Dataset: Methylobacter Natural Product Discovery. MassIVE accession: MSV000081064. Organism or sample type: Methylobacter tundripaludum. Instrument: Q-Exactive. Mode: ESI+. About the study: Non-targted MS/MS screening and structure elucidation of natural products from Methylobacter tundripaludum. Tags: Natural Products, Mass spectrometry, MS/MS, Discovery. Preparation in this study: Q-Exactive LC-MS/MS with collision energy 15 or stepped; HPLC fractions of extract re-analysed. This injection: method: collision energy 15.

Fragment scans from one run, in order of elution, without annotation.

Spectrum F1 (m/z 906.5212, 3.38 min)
617.333,3723
599.322,10000
471.202,1675
453.191,445
325.071,754

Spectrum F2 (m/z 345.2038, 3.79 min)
345.204,10000
327.196,101
327.158,61
304.188,65
304.152,94
304.105,63
229.097,102
158.955,126

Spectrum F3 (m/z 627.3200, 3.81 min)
453.191,1967
435.181,110
374.149,460
356.139,6357
343.082,304
325.071,10000
246.029,122
228.018,193

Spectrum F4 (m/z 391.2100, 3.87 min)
391.210,10000
373.169,50
371.202,58
350.159,77

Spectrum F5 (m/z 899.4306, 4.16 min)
884.384,262
883.512,153
883.428,8813
883.398,10000
881.420,194
873.412,352
866.368,185
865.415,1957
865.384,861
855.434,376
847.373,159
837.424,135
766.339,284
763.395,460
763.367,2505
762.390,188
754.341,525
749.354,142
745.356,303
706.346,751
697.320,132
658.309,562
644.321,128
640.298,258
626.309,127
522.251,811
521.248,927
520.266,801
520.245,413
502.255,244
463.244,173
435.226,287
434.224,599
433.220,561
210.088,248
173.096,234

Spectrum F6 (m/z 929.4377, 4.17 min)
929.442,10000
911.432,6431
911.394,806
901.444,93
893.421,744
893.383,364
875.411,101
875.373,139
795.361,119
791.398,3069
791.363,173
773.386,135
743.362,75
720.361,141
706.347,74
686.341,74
672.325,145
658.310,117
654.315,101
535.256,85
534.282,232
478.700,154
478.198,128
447.236,87
410.183,121
396.167,98
224.103,793
210.088,731

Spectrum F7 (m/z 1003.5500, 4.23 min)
985.541,383
854.449,166
838.472,7104
821.443,163
810.477,549
739.403,3979
722.377,179
711.408,348
702.419,1644
684.409,819
667.382,159
640.335,324
589.336,124
556.351,309
543.282,8472
537.340,453
525.271,227
515.287,417
461.276,10000
443.266,160
438.271,220
430.198,3176
415.223,481
409.282,123
302.138,745
296.197,1021
296.124,240
268.202,200
265.155,308
242.150,221
197.129,396
169.134,280
168.066,317

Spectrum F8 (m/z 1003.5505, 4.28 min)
985.539,341
838.472,6270
821.444,197
810.479,436
739.404,4028
711.409,519
702.419,1702
684.409,1021
640.335,460
556.350,353
543.282,7749
537.341,384
525.271,270
515.287,396
461.276,10000
432.250,105
430.198,2666
415.224,390
409.282,267
302.138,719
296.197,748
296.124,269
265.155,213
242.150,235
197.129,354
169.134,232
168.066,115

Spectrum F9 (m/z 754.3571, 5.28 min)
754.357,10000
736.407,1005
635.019,241
621.329,265
588.485,231
534.502,205
469.522,216
355.689,231
353.902,227
338.780,228
310.361,217
193.090,218
176.142,232
169.122,294
154.021,202
114.136,193
106.943,216
80.911,202
79.060,176

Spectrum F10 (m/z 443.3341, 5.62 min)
443.335,10000
402.306,79
402.269,71
